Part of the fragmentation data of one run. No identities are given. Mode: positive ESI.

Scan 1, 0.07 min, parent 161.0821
54.0345:102 68.0501:380 69.0453:72 79.0295:174 92.0499:71 93.0451:565 95.0607:100 96.0447:251 111.0552:61 119.0603:233 120.0557:883 121.0635:282 134.0712:174 161.0822:999

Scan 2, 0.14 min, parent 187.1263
56.8962:64 64.0626:999 88.0219:342 111.9228:55

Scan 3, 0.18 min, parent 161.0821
54.0346:79 68.0501:255 92.0499:71 93.0451:439 95.0608:180 96.0447:180 105.0450:42 111.0555:61 119.0604:105 120.0558:725 121.0637:289 134.0715:84 155.1454:45 161.0821:999

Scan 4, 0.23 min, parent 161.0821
66.0344:73 67.0295:84 68.0499:469 92.0496:70 93.0450:611 95.0606:101 96.0448:218 105.0456:55 115.0183:54 119.0607:119 120.0558:766 121.0636:266 134.0715:198 161.0822:999

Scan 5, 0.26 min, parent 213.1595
57.0234:57 64.0561:999 88.0761:301 130.0667:62 158.0210:66 213.1603:76

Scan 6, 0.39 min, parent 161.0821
54.0345:61 64.9405:87 64.9434:70 68.0500:442 79.0295:81 93.0450:661 95.0607:180 96.0444:207 111.0556:99 119.0608:179 120.0558:783 121.0636:254 134.0710:92 161.0821:999

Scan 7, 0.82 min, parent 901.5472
69.0704:49 499.2120:238 517.2233:241 518.2285:55 527.2092:58 529.2229:241 535.2354:58 545.2180:999 546.2216:170 555.2012:82 563.2271:50 573.2125:272 574.2149:51 605.2389:128

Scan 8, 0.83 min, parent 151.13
134.0474:111 135.1042:117 151.1311:999

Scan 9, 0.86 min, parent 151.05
61.0113:999 62.0191:29 72.9376:212 87.9069:30 90.9480:58 102.9302:166 105.9172:69 109.0150:60 117.9173:59 120.9406:418 134.0474:88 135.9275:243 138.9509:87 151.0501:452

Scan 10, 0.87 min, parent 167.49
61.0113:185 62.0192:82 62.9906:149 71.9299:106 78.0140:276 79.0218:565 90.9481:160 114.9864:123 116.9094:192 134.9198:999 134.9561:110 150.9510:164 152.9303:262 157.0109:188

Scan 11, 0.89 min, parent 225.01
55.9351:113 61.0113:202 62.0192:999 71.9299:164 72.9377:95 90.9481:121 118.9251:89 134.9565:65 137.0118:223 146.9959:110 150.9510:85 155.0222:87 165.0067:718 183.0174:91

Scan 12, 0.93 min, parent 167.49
61.0113:255 62.9905:150 71.9299:101 72.9376:112 78.0139:274 79.0217:514 90.9481:152 115.9842:87 116.9094:168 134.9198:999 134.9560:97 150.9510:155 152.9303:283 157.0109:327

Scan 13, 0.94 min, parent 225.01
55.9351:110 61.0113:217 62.0191:999 71.9299:174 72.9377:102 90.9482:129 118.9251:101 137.0117:272 146.9962:114 150.9512:83 155.0222:97 165.0066:919 166.0079:75 183.0172:127

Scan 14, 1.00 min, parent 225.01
55.9351:121 61.0113:202 62.0191:999 64.0149:73 71.9299:183 72.9376:101 90.9480:103 118.9249:100 134.9562:77 137.0117:320 146.9957:127 155.0223:129 165.0067:953 183.0171:111

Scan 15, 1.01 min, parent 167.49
61.0114:252 62.9906:134 71.9299:112 72.9376:90 78.0140:236 79.0218:502 90.9482:167 116.9094:160 134.9198:999 139.0002:79 141.0164:87 150.9511:124 152.9303:282 157.0109:437

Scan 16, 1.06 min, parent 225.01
55.9351:109 61.0113:181 62.0191:999 71.9299:165 72.9377:97 90.9480:130 118.9249:108 137.0117:309 146.9959:132 150.9512:79 155.0221:114 165.0066:925 166.0076:84 183.0170:130

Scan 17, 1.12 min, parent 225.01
55.9352:108 61.0113:135 62.0191:999 71.9299:155 72.9376:93 90.9481:107 118.9252:79 137.0116:285 146.9957:157 150.9511:68 155.0221:123 165.0066:989 166.0081:69 183.0172:141

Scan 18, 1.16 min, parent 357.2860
61.0112:46 64.8830:209 96.0812:141 114.0915:892 131.1175:250 209.1645:177 226.1908:52 227.1752:999 228.1787:32 244.2015:636 322.2489:107 339.2759:65 340.2596:303 357.2855:478

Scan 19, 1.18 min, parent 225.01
55.9351:121 61.0113:161 62.0191:963 71.9299:165 72.9376:104 90.9482:103 134.9559:85 137.0116:294 146.9958:160 150.9513:77 155.0219:115 165.0065:999 166.0075:92 183.0170:122

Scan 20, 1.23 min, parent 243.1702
84.9601:39 85.0652:375 102.0915:28 113.0598:270 114.0914:999 115.0948:34 131.1178:126 208.1328:29

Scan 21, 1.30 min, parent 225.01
55.9350:82 61.0113:90 62.0191:960 71.9299:156 72.9377:92 90.9480:113 118.9251:79 137.0116:292 146.9957:109 150.9510:72 155.0223:120 165.0065:999 166.0078:103 183.0172:119

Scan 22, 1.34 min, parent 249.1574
81.0050:17 118.0817:17 170.9151:109 188.9244:236 249.1573:999

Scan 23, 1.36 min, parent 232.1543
55.0548:48 65.0331:37 69.0702:36 96.0810:46 101.0599:39 114.0915:999 115.0753:36 115.0947:28 132.1019:195 214.1438:258 215.1452:29

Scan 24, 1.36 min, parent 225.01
55.9352:111 61.0112:107 62.0191:977 71.9299:157 72.9377:106 90.9481:108 137.0117:306 146.9961:122 150.9514:72 155.0222:132 155.9748:94 165.0067:999 166.0074:70 183.0174:140

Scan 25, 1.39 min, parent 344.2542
69.0704:27 89.0600:67 96.0812:55 114.0915:999 115.0949:32 131.1178:192 133.0861:25 195.1494:24 214.1436:30 227.1751:330 228.1590:129 244.2017:119 326.2434:151 327.2264:115

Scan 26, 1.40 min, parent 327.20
51.9570:34 89.0601:999 114.0915:448 133.0861:205

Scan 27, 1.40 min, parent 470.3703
96.0811:216 114.0915:999 131.1181:168 209.1649:490 226.1914:185 227.1752:954 228.1590:128 244.2018:487 322.2486:331 340.2588:394 357.2860:495 452.3595:212 453.3430:269 470.3701:502

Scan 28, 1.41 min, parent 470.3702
96.0812:204 114.0915:999 131.1181:192 209.1646:398 226.1916:143 227.1752:742 228.1789:161 244.2017:343 322.2487:252 340.2575:323 357.2861:360 358.2894:161 453.3472:179 470.3700:310

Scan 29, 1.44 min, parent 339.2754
94.9932:8 96.0812:130 99.8527:9 113.1075:33 114.0915:308 131.1182:13 209.1647:82 226.1911:33 227.1754:146 270.1153:8 322.2491:14 339.2752:999

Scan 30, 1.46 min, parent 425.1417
89.9005:22 90.9098:24 293.0984:126 425.1412:999

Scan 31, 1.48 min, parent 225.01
55.9351:131 61.0111:106 62.0191:995 71.9299:170 72.9375:123 90.9480:134 105.9171:81 118.9247:98 137.0116:269 146.9958:164 155.0220:112 155.9742:104 165.0065:999 183.0168:113

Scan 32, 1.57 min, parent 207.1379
85.0288:638 105.0702:294 107.0859:333 109.1013:277 119.0857:694 123.1169:431 133.1013:267 147.1168:999 159.1167:596 161.1325:665 171.1164:226 184.9689:301 189.1272:474 207.1378:967

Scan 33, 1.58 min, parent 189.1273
105.0701:127 119.0859:162 131.0859:134 133.1013:74 144.9474:168 145.1013:183 147.0803:176 147.1167:462 156.0934:292 159.1164:180 161.0963:71 161.1326:142 171.1166:631 189.1274:999

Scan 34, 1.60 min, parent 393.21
57.0705:16 71.0303:17 71.0860:17 149.0233:193 150.0269:67 266.1845:20 380.3425:16 393.2092:999

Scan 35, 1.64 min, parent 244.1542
85.0652:751 86.0685:31 113.0599:430 114.0915:999 115.0950:27 132.1019:169

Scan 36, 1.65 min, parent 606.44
52.0424:15 104.0975:14 247.8632:17 269.0079:18 355.8461:14 406.0208:21 606.4391:999

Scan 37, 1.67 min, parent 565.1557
63.9939:95 63.9973:605 295.0598:418 307.0590:237 325.0706:483 337.0706:563 349.0698:561 361.0707:167 379.0809:999 391.0815:389 403.0809:246 409.0923:153 433.0919:144 445.0891:94

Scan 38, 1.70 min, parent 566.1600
63.9724:507 295.0597:458 307.0594:301 325.0703:740 337.0703:471 338.0733:297 349.0699:718 363.0854:346 373.0711:315 379.0812:872 380.0855:368 391.0809:999 392.0851:346 409.0924:405

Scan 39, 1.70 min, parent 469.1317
64.0570:60 64.0608:61 173.0416:17 175.0364:144 185.0425:53 229.0683:82 317.0842:863 318.0866:66 337.0896:147 437.1053:43 469.1316:999

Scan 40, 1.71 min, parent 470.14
63.9820:79 114.0915:54 175.0365:176 185.0419:69 227.1749:42 228.1593:43 229.0684:106 317.0841:999 318.0877:248 319.0892:36 337.0893:131 338.0928:37 437.1041:57 470.1348:505

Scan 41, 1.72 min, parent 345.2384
55.0549:32 63.9132:48 63.9169:54 69.0704:29 96.0810:63 114.0915:999 115.0757:30 132.1017:152 214.1433:25 227.1751:82 228.1593:581 229.1632:34 245.1860:144 327.2279:240

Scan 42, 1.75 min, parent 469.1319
65.0448:138 175.0364:73 229.0679:55 317.0841:841 317.1198:61 318.0862:63 337.0907:72 469.1325:999

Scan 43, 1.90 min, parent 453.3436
96.0811:342 113.1074:165 114.0915:961 209.1648:999 226.1911:317 227.1745:127 228.1597:356 321.2622:47 322.2486:794 323.2506:93 339.2750:46 340.2599:87 435.3329:399 453.3434:565

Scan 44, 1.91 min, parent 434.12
283.0598:999 284.0633:347 295.0600:82 309.0749:187 313.0703:832 314.0737:312 323.0909:248 324.0944:99 337.0702:313 338.0736:137 349.0704:152 350.0738:73 361.0701:111 379.0808:115

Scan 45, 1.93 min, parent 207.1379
81.0704:83 85.0289:999 107.0857:62 109.1014:186 119.0856:64 121.1014:99 123.1169:820 125.0598:113 147.0805:61 147.1168:129 149.0960:220 151.0752:62 189.1274:134 207.1378:317

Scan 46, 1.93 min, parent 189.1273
105.0702:46 119.0855:114 133.1011:44 143.0853:46 145.1010:215 147.0801:93 147.1168:262 156.0933:322 159.1167:140 161.1321:47 171.1167:766 172.1197:73 174.1039:99 189.1273:999

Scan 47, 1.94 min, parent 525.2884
289.2461:14 338.2683:16 445.2965:14 491.8159:16 525.2897:999

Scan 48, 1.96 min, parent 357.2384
69.0702:29 85.0652:249 96.0812:86 113.0600:163 114.0915:999 115.0754:31 115.0950:27 132.1018:91 190.1229:71 208.1333:209 227.1752:63 228.1592:245 245.1859:92 287.0553:28

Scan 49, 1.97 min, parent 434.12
283.0597:785 284.0636:292 295.0593:91 313.0703:999 314.0737:385 323.0907:213 324.0943:103 337.0703:298 338.0735:115 351.0861:111 367.0811:101 379.0804:128 397.0918:199 398.0950:115

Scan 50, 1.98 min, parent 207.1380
67.0549:142 95.0859:999 107.0856:159 119.0855:238 121.1011:151 123.0805:878 123.1169:182 147.1168:148 149.0960:343 161.1326:268 165.1271:122 184.9692:165 189.1273:220 207.1378:314

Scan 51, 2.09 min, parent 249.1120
129.0700:88 131.0855:258 147.1170:110 157.0646:85 159.0802:583 161.0961:92 170.9147:120 187.0751:395 188.9249:328 189.0908:247 204.0780:336 208.9454:82 226.9539:140 249.1119:999

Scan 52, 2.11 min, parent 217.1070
55.0549:113 83.0496:194 85.0652:47 87.0445:49 89.0601:78 101.0600:155 111.0443:657 127.0755:74 129.0547:92 155.0701:999 156.0735:57 157.0108:50 173.0808:423 217.1068:213

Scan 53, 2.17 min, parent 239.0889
55.9350:41 69.0704:30 71.0854:29 89.0600:133 239.0887:999

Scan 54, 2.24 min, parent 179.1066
91.0546:39 93.0702:139 95.0496:30 105.0702:90 107.0858:330 109.1014:32 119.0856:57 121.0649:55 133.1012:614 134.9560:82 150.9509:47 151.1118:33 161.0960:269 179.1065:999

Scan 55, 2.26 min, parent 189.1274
91.0547:32 105.0702:43 119.0857:63 131.0856:999 132.0888:45 145.1011:38 147.0804:114 147.1168:371 156.0938:21 171.1168:46 189.1274:239

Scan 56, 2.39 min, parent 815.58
64.1549:44 815.5806:999

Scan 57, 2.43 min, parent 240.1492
84.9601:63 94.0655:37 119.0604:145 147.0916:841 148.0945:37 162.9735:37 180.9836:45 195.0916:503 196.0948:38 240.1494:999

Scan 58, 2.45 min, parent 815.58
178.2220:7 531.8832:7 531.9720:6 815.5800:999

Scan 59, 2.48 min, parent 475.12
114.0913:256 283.0600:668 284.0655:90 295.0593:301 309.0756:65 313.0701:999 314.0739:124 323.0908:127 337.0700:273 343.0811:117 351.0865:94 379.0799:228 397.0919:94 439.1016:87

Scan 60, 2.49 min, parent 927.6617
64.5187:19 927.6617:999

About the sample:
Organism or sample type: Euphorbiaceae
Acquired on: Q-Exactive Plus
Preparation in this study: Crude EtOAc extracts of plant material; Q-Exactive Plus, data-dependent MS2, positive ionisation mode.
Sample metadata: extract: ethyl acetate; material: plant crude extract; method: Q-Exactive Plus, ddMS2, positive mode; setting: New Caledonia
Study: New Caledonian Euphorbiaceae part1
